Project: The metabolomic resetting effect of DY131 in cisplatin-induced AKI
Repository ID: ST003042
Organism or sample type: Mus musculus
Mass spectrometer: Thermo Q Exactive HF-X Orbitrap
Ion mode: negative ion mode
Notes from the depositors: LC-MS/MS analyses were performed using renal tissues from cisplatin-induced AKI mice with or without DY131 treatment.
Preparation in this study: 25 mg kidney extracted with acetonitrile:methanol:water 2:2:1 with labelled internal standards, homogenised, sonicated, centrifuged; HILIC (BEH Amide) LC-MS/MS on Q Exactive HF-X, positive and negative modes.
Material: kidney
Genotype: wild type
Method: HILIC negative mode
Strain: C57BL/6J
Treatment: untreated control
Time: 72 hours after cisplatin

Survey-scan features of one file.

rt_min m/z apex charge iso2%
5.59 294.902 1.1e5 - -
5.59 314.980 5.9e4 - -
5.59 204.935 4.6e4 - -
5.60 490.856 8.1e4 - -
5.62 844.827 2.3e5 - -
5.62 884.759 1.9e5 - -
5.62 508.884 1.1e5 - -
5.62 980.740 1.0e5 - -
5.62 982.741 8.1e4 - -
5.62 147.029 3.9e4 - -
5.63 688.809 2.2e5 - -
5.63 604.865 1.9e5 - -
5.63 590.830 1.6e5 - -
5.63 143.969 1.4e5 - -
5.63 132.945 1.3e5 - -
5.63 312.932 1.2e5 - -
5.65 187.000 1.3e5 - -
5.68 212.103 1.9e5 - -
5.68 109.051 1.5e5 - -
5.68 167.118 6.0e4 - -
5.68 166.050 5.7e4 - -
5.69 165.052 7.3e4 - -
5.69 218.006 4.7e4 - -
5.69 242.043 4.4e4 - -
5.69 123.030 4.1e4 - -
5.71 253.092 1.1e5 - -
5.71 175.983 5.6e4 - -
5.71 199.968 5.4e4 - -
5.71 125.034 4.8e4 - -
5.71 146.023 3.7e4 - -
5.71 137.023 3.6e4 - -
5.71 233.154 2.9e4 - -
5.71 193.071 2.2e4 - -
5.72 114.935 2.3e5 - -
5.72 123.901 1.6e5 - -
5.72 203.022 3.7e4 - -
5.72 448.846 2.4e4 - -
5.72 74.024 1.8e4 - -
5.72 173.944 1.4e4 - -
5.74 269.125 2.2e5 - -
5.74 105.018 5.5e4 - -
5.74 143.070 4.7e4 - -
5.74 350.869 3.5e4 - -
5.74 334.838 2.6e4 - -
5.74 229.082 2.4e4 - -
5.75 162.939 6.8e4 - -
5.75 145.049 2.7e4 - -
5.75 236.860 2.5e4 - -
5.75 169.061 1.2e4 - -
5.77 174.991 6.5e4 - -
5.77 154.036 2.9e4 - -
5.77 140.034 2.7e4 - -
5.79 102.055 1.3e5 - -
5.79 211.081 3.5e4 - -
5.82 221.066 3.4e4 - -
5.82 253.217 2.5e4 - -
5.82 160.910 2.1e4 - -
5.83 125.017 1.6e5 - -
5.83 139.050 1.5e4 - -
5.85 96.008 3.7e4 - -
5.85 250.144 1.9e4 - -
5.87 167.020 1.2e5 - -
5.87 187.097 1.1e5 - -
5.87 171.102 1.0e5 - -
5.87 217.108 2.6e4 - -
5.87 186.112 2.0e4 - -
5.87 172.097 1.9e4 - -
5.88 125.899 6.0e4 - -
5.88 153.029 2.7e4 - -
5.88 199.133 1.7e4 - -
5.90 202.025 2.8e4 - -
5.90 242.051 1.3e4 - -
5.90 428.071 1.2e4 - -
5.91 272.161 6.0e4 - -
5.91 241.011 2.8e4 - -
5.91 220.007 1.3e4 - -
5.93 149.044 6.2e4 - -
5.93 184.097 1.5e4 - -
5.93 236.918 1.5e4 - -
5.93 236.105 1.1e4 - -
5.95 205.082 9.0e4 - -
5.95 191.055 6.1e4 - -
5.95 269.070 3.4e4 - -
5.95 278.929 1.5e4 - -
5.95 345.023 1.3e4 - -
5.95 267.073 1.2e4 - -
5.95 226.082 8.6e3 - -
5.96 207.050 3.4e4 - -
5.98 113.023 7.0e4 - -
5.98 125.034 2.9e4 - -
5.98 160.039 1.4e4 - -
5.98 254.015 1.1e4 - -
5.98 106.040 1.1e4 - -
5.99 148.039 4.6e4 - -
5.99 360.035 2.3e4 - -
5.99 78.958 1.6e4 - -
5.99 169.061 1.4e4 - -
6.01 128.034 2.3e5 - -
6.01 172.024 2.3e5 - -
6.01 145.061 6.2e4 - -
6.01 199.035 4.7e4 - -
6.01 240.098 3.2e4 - -
6.01 335.039 2.3e4 - -
6.01 237.061 1.5e4 - -
6.01 248.972 1.1e4 - -
6.01 262.056 9.9e3 - -
6.02 280.236 2.2e4 - -
6.02 162.055 1.9e4 - -
6.04 260.088 6.5e4 - -
6.04 211.082 1.0e4 - -
6.06 173.081 2.9e4 - -
6.06 280.060 2.6e4 - -
6.06 297.243 2.5e4 - -
6.06 93.033 1.9e4 - -
6.06 250.038 1.3e4 - -
6.07 192.989 1.3e5 - -
6.07 150.041 1.2e5 - -
6.07 109.039 4.8e4 - -
6.07 191.019 3.6e4 - -
6.07 207.063 2.7e4 - -
6.07 234.025 2.4e4 - -
6.07 205.988 2.4e4 - -
6.07 284.267 2.2e4 - -
6.07 216.050 2.0e4 - -
6.07 241.217 1.2e4 - -
6.07 149.044 1.1e4 - -
6.07 80.964 9.8e3 - -
6.09 208.045 1.8e4 - -
6.09 167.118 1.5e4 - -
6.10 96.968 5.8e4 - -
6.10 429.125 5.1e4 - -
6.10 315.081 3.2e4 - -
6.10 173.985 2.0e4 - -
6.12 525.663 1.2e5 2 -
6.12 165.018 5.8e4 - -
6.12 82.953 3.3e4 - -
6.12 145.049 3.0e4 - -
6.12 269.212 2.7e4 - -
6.12 168.102 2.4e4 - -
6.12 306.083 2.0e4 - -
6.14 514.671 1.4e5 2 -
6.14 156.029 4.6e4 - -
6.14 299.136 3.5e4 - -
6.15 281.107 2.3e5 - -
6.15 513.664 1.4e5 - -
6.17 112.998 9.5e4 - -
6.17 129.018 8.7e4 - -
6.18 252.046 1.3e5 - -
6.20 246.980 2.3e5 - -
6.20 86.024 3.6e4 - -
6.21 140.555 1.5e5 - -
6.21 109.051 9.1e4 - -
6.21 157.122 8.8e4 - -
6.26 74.024 2.4e5 - -
6.27 259.130 1.8e5 - -
6.29 125.899 5.9e4 - -
6.29 253.217 2.3e4 - -
6.30 203.028 1.7e5 - -
6.30 123.901 1.2e5 - -
6.30 243.098 3.9e4 - -
6.30 241.217 1.9e4 - -
6.33 173.092 1.6e5 - -
6.33 286.060 1.0e5 - -
6.33 146.023 3.2e4 - -
6.35 227.067 2.2e5 - -
6.35 159.029 8.0e4 - -
6.35 137.023 3.9e4 - -
6.37 85.003 6.7e4 - -
6.37 164.034 2.4e4 - -
6.37 186.040 1.6e4 - -
6.38 71.013 5.2e4 - -
6.38 216.098 3.5e4 - -
6.38 153.029 1.6e4 - -
6.38 357.089 1.2e4 - -
6.40 290.019 5.9e4 - -
6.40 193.034 4.5e4 - -
6.40 140.034 2.7e4 - -
6.40 246.059 1.8e4 - -
6.40 211.108 1.3e4 - -
6.40 208.013 1.1e4 - -
6.41 135.029 2.4e5 - -
6.41 172.957 1.5e5 - -
6.41 145.049 4.8e4 - -
6.41 187.097 4.4e4 - -
6.41 235.953 4.4e4 - -
6.41 230.066 3.7e4 - -
6.41 82.953 3.5e4 - -
6.41 191.019 3.4e4 - -
6.41 225.168 2.7e4 - -
6.41 158.909 2.7e4 - -
6.41 154.036 2.7e4 - -
6.41 320.038 2.3e4 - -
6.41 207.063 2.2e4 - -
6.41 212.092 2.2e4 - -
6.41 139.025 2.1e4 - -
6.41 208.934 1.8e4 - -
6.41 183.063 1.7e4 - -
6.41 232.924 1.6e4 - -
6.41 182.031 1.4e4 - -
6.41 167.118 1.3e4 - -
6.41 108.044 1.3e4 - -
6.43 179.055 1.5e5 - -
6.43 239.077 1.0e5 - -
6.43 133.013 5.3e4 - -
6.43 242.051 5.0e4 - -
6.43 213.051 4.8e4 - -
6.43 105.018 4.5e4 - -
6.43 86.024 3.8e4 - -
6.43 132.867 2.1e4 - -
6.43 316.078 1.3e4 - -
6.43 431.072 1.2e4 - -
6.44 341.108 7.1e4 - -
6.44 158.045 4.6e4 - -
6.44 102.018 3.7e4 - -
6.44 311.169 3.0e4 - -
6.44 254.015 1.7e4 - -
6.44 313.104 1.6e4 - -
6.44 244.093 1.4e4 - -
6.46 587.691 1.7e4 - -
6.46 301.103 1.6e4 - -
6.46 132.029 1.6e4 - -
6.46 313.931 1.1e4 - -
6.47 218.077 1.1e5 - -
6.47 224.022 9.5e4 - -
6.47 360.035 4.0e4 - -
6.47 166.983 3.2e4 - -
6.47 122.974 2.8e4 - -
6.47 228.098 2.0e4 - -
6.47 278.000 1.8e4 - -
6.49 297.003 3.7e4 - -
6.49 160.061 2.7e4 - -
6.49 271.982 1.2e4 - -
6.51 164.038 2.0e5 - -
6.51 277.086 5.1e4 - -
6.51 315.081 3.5e4 - -
6.51 189.978 2.5e4 - -
6.51 445.131 2.0e4 - -
6.51 80.964 1.9e4 - -
6.51 169.992 1.8e4 - -
6.52 244.130 3.4e4 - -
6.52 168.102 2.1e4 - -
6.52 233.154 2.0e4 - -
6.52 186.113 1.7e4 - -
6.52 295.227 1.7e4 - -
6.52 172.097 1.6e4 - -
6.54 152.034 8.4e4 - -
6.55 102.055 2.4e5 - -
6.55 308.098 4.5e4 - -
6.57 297.243 2.5e4 - -
6.57 303.232 2.2e4 - -
6.58 227.064 1.3e5 - -
6.58 189.087 1.2e5 - -
6.58 167.043 8.5e4 - -
6.58 171.102 8.3e4 - -
6.58 109.039 6.7e4 - -
6.58 125.034 5.8e4 - -
6.58 309.170 5.8e4 - -
6.58 481.164 4.3e4 - -
6.58 329.086 4.1e4 - -
6.58 445.602 3.2e4 - -
6.58 208.057 2.9e4 - -
6.58 293.176 2.3e4 - -
6.58 323.038 2.2e4 - -
6.58 319.027 2.2e4 - -
6.60 291.131 6.6e4 - -
6.60 211.083 3.1e4 - -
6.60 218.006 2.8e4 - -
6.60 160.910 2.5e4 - -
6.60 79.956 2.1e4 - -
6.60 192.066 2.1e4 - -
6.60 216.051 1.2e4 - -
6.63 85.028 1.1e5 - -
6.63 302.135 5.3e4 - -
6.63 272.086 4.7e4 - -
6.63 258.072 1.6e4 - -
6.65 203.103 2.0e5 - -
6.65 355.067 8.0e4 - -
6.65 210.007 7.6e4 - -
6.65 198.087 4.1e4 - -
6.65 169.061 2.1e4 - -
6.66 245.113 8.3e4 - -
6.66 299.097 5.3e4 - -
6.66 202.035 4.6e4 - -
6.66 186.038 1.8e4 - -
6.68 339.096 1.5e5 1 -
6.68 113.034 1.3e5 - -
6.68 216.023 6.1e4 - -
6.68 316.150 4.3e4 - -
6.68 108.044 1.6e4 - -
6.69 261.037 3.0e4 - -
6.69 284.267 2.4e4 - -
6.71 287.125 1.6e5 - -
6.71 207.014 7.7e4 - -
6.71 227.201 1.2e4 - -
6.72 369.098 1.0e5 - -
6.72 187.097 3.5e4 - -
6.72 166.983 2.9e4 - -
6.72 250.144 2.1e4 - -
6.74 182.021 1.1e5 - -
6.74 129.055 7.4e4 - -
6.74 174.991 6.4e4 - -
6.75 168.980 1.6e5 - -
6.75 383.114 1.2e5 - -
6.75 200.032 6.3e4 - -
6.77 302.100 1.9e5 - -
6.77 152.995 1.7e5 - -
6.77 114.935 1.5e5 - -
6.77 256.095 1.1e5 - -
6.77 257.043 1.1e5 - -
6.77 197.021 9.6e4 - -
6.77 85.003 9.3e4 - -
6.77 253.009 6.4e4 - -
6.77 319.090 5.4e4 - -
6.78 210.053 1.4e5 - -
6.78 228.064 9.9e4 - -
6.78 157.122 6.9e4 - -
6.78 92.024 2.4e4 - -
6.80 450.137 6.5e4 - -
6.80 176.034 4.4e4 - -
6.81 324.084 2.4e5 - -
6.81 200.056 1.3e5 - -
6.81 110.024 8.3e4 - -
6.83 187.108 2.2e5 - -
6.83 144.065 1.9e5 - -
6.83 202.035 1.9e5 - -
6.83 312.167 9.6e4 - -
6.83 170.045 7.0e4 - -
6.83 166.050 6.7e4 - -
6.83 309.170 6.1e4 - -
6.85 177.039 1.8e5 - -
6.85 143.034 1.3e5 - -
6.85 85.028 1.2e5 - -
6.85 284.098 6.5e4 - -
6.85 173.081 4.6e4 - -
6.86 367.104 2.1e5 - -
6.86 159.029 1.6e5 - -
6.86 225.061 1.3e5 - -
6.86 166.982 5.0e4 - -
6.86 313.151 4.2e4 - -
6.88 78.958 2.2e5 - -
6.88 142.050 2.2e5 - -
6.88 171.102 1.0e5 - -
6.88 186.040 9.0e4 - -
6.89 335.079 1.9e5 - -
6.89 275.032 1.7e5 - -
6.89 230.066 1.6e5 - -
6.89 152.995 8.2e4 - -
6.89 221.066 4.8e4 - -
6.91 451.086 1.6e5 - -
6.91 216.052 1.6e5 - -
6.91 296.051 1.1e5 - -
6.91 251.003 8.0e4 - -
6.92 211.996 2.3e5 - -
6.92 288.120 1.2e5 - -
6.92 199.000 7.7e4 - -
6.92 178.050 7.3e4 - -
6.92 187.097 4.7e4 - -
6.94 324.094 1.9e5 - -
6.95 227.114 2.3e5 - -
6.95 116.034 1.3e5 - -
6.97 228.048 1.0e5 - -
6.97 293.099 5.2e4 - -
6.97 207.013 3.3e4 - -
6.97 162.055 3.0e4 - -
6.98 391.571 2.4e5 - -
6.98 130.086 1.9e5 - -
6.98 615.066 1.5e5 - -
6.98 806.132 1.3e5 - -
6.98 331.045 1.2e5 - -
6.98 157.122 7.7e4 - -
6.98 305.135 3.8e4 - -
7.00 145.560 1.8e5 - -
7.00 114.055 7.8e4 - -
7.00 488.162 4.7e4 - -
7.00 92.024 2.2e4 - -
7.01 112.998 7.2e4 - -
7.01 95.951 3.7e4 - -
7.03 176.034 4.3e4 - -
7.03 216.050 3.0e4 - -
7.04 131.034 1.1e5 - -
7.06 341.146 7.7e4 - -
7.08 177.039 2.0e5 - -
7.08 417.570 3.4e4 - -
7.09 236.987 1.9e5 - -
7.09 570.076 1.2e5 - -
7.09 204.050 5.8e4 - -
7.09 235.991 4.9e4 - -
7.09 229.011 4.0e4 - -
7.09 327.001 2.7e4 - -
7.09 158.909 2.4e4 - -
7.09 279.034 2.2e4 - -
7.11 287.049 1.8e5 - -
7.11 114.018 1.2e5 - -
7.11 314.965 7.1e4 - -
7.12 163.024 1.1e5 - -
7.12 71.013 2.1e4 - -
7.12 108.044 2.1e4 - -
7.14 129.055 7.4e4 - -
7.15 203.030 1.7e5 - -
7.15 226.048 1.1e5 - -
